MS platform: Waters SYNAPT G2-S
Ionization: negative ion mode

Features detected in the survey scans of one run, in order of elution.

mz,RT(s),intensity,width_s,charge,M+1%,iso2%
365.182,143,1.9e3,6,-,-,-
172.098,143,1.7e3,4,-,-,-
621.111,143,1.3e3,9,1,36,-
209.082,143,7.4e2,8,-,-,-
277.092,143,7.0e2,9,-,-,-
392.138,143,6.5e2,13,-,-,-
404.167,143,2.6e2,13,-,-,-
617.203,145,4.5e3,4,-,-,-
160.040,145,4.0e3,12,-,-,-
424.164,145,2.7e3,6,-,-,-
595.130,145,2.5e3,7,1,32,-
162.023,145,2.0e3,6,-,-,-
625.141,145,2.0e3,4,-,-,-
270.991,145,1.7e3,7,-,-,-
332.117,145,1.7e3,8,-,-,-
306.102,145,1.5e3,13,-,-,-
113.060,145,1.4e3,4,-,-,-
285.134,145,1.3e3,9,-,-,-
274.003,145,1.2e3,8,-,-,-
137.024,145,1.2e3,6,-,-,-
199.097,145,1.1e3,8,-,-,-
313.166,145,8.5e2,7,-,-,-
427.070,145,8.0e2,9,-,-,-
228.087,145,7.6e2,7,-,-,-
204.070,145,6.2e2,6,-,-,-
374.128,145,6.2e2,6,-,-,-
336.112,145,5.3e2,5,-,-,-
249.088,145,5.2e2,7,-,-,-
257.103,145,4.4e2,9,-,-,-
252.979,145,4.1e2,13,-,-,-
405.142,145,4.0e2,17,-,-,-
195.066,145,3.6e2,16,-,-,-
259.028,146,4.0e3,6,-,-,-
203.129,146,2.9e3,4,-,-,-
565.120,146,2.8e3,5,-,-,-
321.155,146,2.5e3,6,-,-,-
361.114,146,2.1e3,6,-,-,-
359.134,146,1.6e3,6,-,-,-
351.129,146,8.7e2,9,-,-,-
399.039,146,8.2e2,8,-,-,-
261.134,146,7.6e2,9,-,-,-
324.073,146,3.3e2,7,-,-,-
507.151,146,2.9e2,9,-,-,-
212.092,147,3.8e3,7,-,-,-
279.018,147,3.0e3,4,-,-,-
171.102,147,1.6e3,4,-,-,-
177.056,147,1.6e3,3,-,-,-
135.045,147,1.6e3,14,-,-,-
314.106,147,1.3e3,4,-,-,-
206.082,147,1.2e3,4,-,-,-
223.061,147,1.1e3,6,-,-,-
247.027,147,7.4e2,17,-,-,-
448.096,147,5.3e2,5,-,-,-
427.169,147,5.0e2,8,-,-,-
511.057,147,5.0e2,18,-,-,-
179.072,147,3.6e2,10,-,-,-
330.100,147,2.8e2,25,-,-,-
239.997,148,3.9e3,10,-,-,-
431.193,148,1.8e3,4,-,-,-
389.145,148,1.5e3,4,-,-,-
333.156,148,1.2e3,7,-,-,-
276.091,148,1.2e3,6,-,-,-
651.122,148,1.2e3,4,-,-,-
351.069,148,1.1e3,8,-,-,-
401.148,148,1.1e3,15,-,-,-
425.168,148,1.0e3,4,-,-,-
211.097,148,8.0e2,5,-,-,-
302.034,148,7.5e2,9,-,-,-
289.056,148,5.4e2,6,-,-,-
374.130,148,4.4e2,7,-,-,-
346.135,148,4.2e2,6,-,-,-
170.082,149,4.3e3,4,-,-,-
537.198,149,1.9e3,4,-,-,-
228.124,149,1.6e3,6,-,-,-
321.060,149,1.3e3,4,-,-,-
242.104,149,9.3e2,4,-,-,-
429.213,149,8.8e2,5,-,-,-
419.120,149,8.7e2,4,-,-,-
301.039,149,7.4e2,4,-,-,-
337.038,149,7.2e2,13,-,-,-
159.029,149,5.1e2,6,-,-,-
429.177,149,4.6e2,12,-,-,-
519.152,149,4.5e2,12,-,-,-
288.025,149,2.5e2,7,-,-,-
317.159,149,2.4e2,8,-,-,-
217.108,150,3.8e3,5,1,8,-
240.124,150,3.6e3,4,-,-,-
290.106,150,2.9e3,5,-,-,-
456.158,150,2.6e3,4,-,-,-
371.098,150,1.8e3,4,-,-,-
447.093,150,1.6e3,8,-,-,-
157.087,150,1.5e3,5,-,-,-
308.117,150,1.2e3,8,-,-,-
833.286,150,1.1e3,4,-,-,-
349.151,150,5.5e2,10,-,-,-
468.190,150,5.1e2,7,-,-,-
373.149,150,4.6e2,19,-,-,-
270.009,150,4.3e2,7,-,-,-
157.014,150,3.3e2,10,-,-,-
229.145,151,2.7e3,4,-,-,-
195.102,151,2.4e3,4,-,-,-
158.082,151,2.4e3,3,-,-,-
644.110,151,1.6e3,4,-,-,-
144.045,151,1.5e3,7,-,-,-
605.098,151,1.3e3,4,-,-,-
149.024,151,1.1e3,4,-,-,-
453.081,151,1.0e3,4,-,-,-
535.110,151,9.7e2,5,-,-,-
257.013,151,8.1e2,14,-,-,-
345.039,151,6.0e2,15,-,-,-
178.027,151,5.2e2,13,-,-,-
499.094,151,2.7e2,8,-,-,-
356.182,151,2.6e2,6,-,-,-
371.134,152,2.3e3,4,-,-,-
707.125,152,1.7e3,3,-,-,-
318.102,152,1.2e3,7,-,-,-
529.064,152,1.1e3,4,-,-,-
127.076,152,1.1e3,4,-,-,-
836.302,152,7.0e2,8,-,-,-
379.214,152,6.6e2,6,-,-,-
301.129,152,5.2e2,10,-,-,-
473.166,152,4.8e2,9,-,-,-
411.131,152,4.0e2,11,-,-,-
133.028,152,3.0e2,6,-,-,-
404.194,153,4.0e3,6,-,-,-
463.088,153,4.0e3,4,-,-,-
124.040,153,3.2e3,4,-,-,-
208.061,153,1.5e3,5,-,-,-
595.130,153,1.5e3,5,-,-,-
536.185,153,1.4e3,5,-,-,-
334.133,153,1.4e3,7,-,-,-
367.013,153,1.3e3,14,-,-,-
139.040,153,1.2e3,11,-,-,-
377.181,153,1.0e3,11,-,-,-
289.165,153,8.2e2,14,-,-,-
493.172,153,7.5e2,5,-,-,-
369.082,153,7.2e2,15,-,-,-
377.197,153,7.1e2,6,-,-,-
404.175,153,6.4e2,8,-,-,-
124.007,153,5.5e2,9,-,-,-
254.013,153,5.2e2,5,-,-,-
161.044,153,5.0e2,13,-,-,-
386.078,153,4.6e2,5,-,-,-
260.989,153,4.4e2,11,-,-,-
344.116,153,3.8e2,16,-,-,-
288.091,153,3.6e2,8,-,-,-
155.107,153,2.9e2,11,-,-,-
241.108,154,2.6e3,6,-,-,-
399.131,154,1.3e3,6,-,-,-
449.109,154,1.2e3,6,-,-,-
669.204,154,1.1e3,5,-,-,-
287.056,154,7.3e2,15,-,-,-
355.140,154,6.5e2,7,-,-,-
134.037,154,6.4e2,15,-,-,-
407.193,154,6.1e2,15,-,-,-
332.117,156,2.4e3,7,-,-,-
292.122,156,2.0e3,5,-,-,-
317.124,156,1.8e3,13,-,-,-
419.192,156,1.3e3,6,-,-,-
387.130,156,1.1e3,6,-,-,-
445.171,156,8.3e2,4,-,-,-
461.109,156,6.4e2,8,-,-,-
591.286,156,6.1e2,22,-,-,-
555.043,156,5.9e2,11,-,-,-
681.134,156,5.5e2,6,-,-,-
373.114,156,4.6e2,5,-,-,-
421.171,156,3.5e2,20,-,-,-
349.150,157,3.2e3,3,-,-,-
337.150,157,2.9e3,5,-,-,-
179.035,157,2.2e3,17,-,-,-
343.139,157,1.1e3,7,-,-,-
335.208,157,7.2e2,3,-,-,-
331.140,157,5.4e2,8,-,-,-
209.081,157,5.4e2,8,-,-,-
355.067,157,5.0e2,6,-,-,-
254.103,157,4.8e2,11,-,-,-
151.039,158,2.0e3,5,-,-,-
467.039,158,1.3e3,3,-,-,-
136.040,158,9.9e2,3,-,-,-
199.098,158,9.3e2,9,-,-,-
848.300,158,9.2e2,7,-,-,-
183.102,158,6.7e2,10,-,-,-
387.093,158,6.0e2,10,-,-,-
172.041,158,4.4e2,6,-,-,-
368.018,158,3.7e2,8,-,-,-
661.110,158,3.2e2,10,-,-,-
154.014,158,2.6e2,17,-,-,-
107.050,159,2.9e3,3,-,-,-
264.090,159,2.3e3,4,-,-,-
309.102,159,2.0e3,4,-,-,-
498.202,159,1.5e3,5,-,-,-
431.193,159,1.5e3,4,1,24,-
447.093,159,1.1e3,4,-,-,-
225.077,159,1.1e3,3,-,-,-
153.092,159,7.4e2,6,-,-,-
346.128,159,6.7e2,10,-,-,-
181.087,159,6.3e2,4,-,-,-
341.088,159,3.3e2,8,-,-,-
209.045,159,2.7e2,10,-,-,-
397.150,160,4.3e3,4,1,18,-
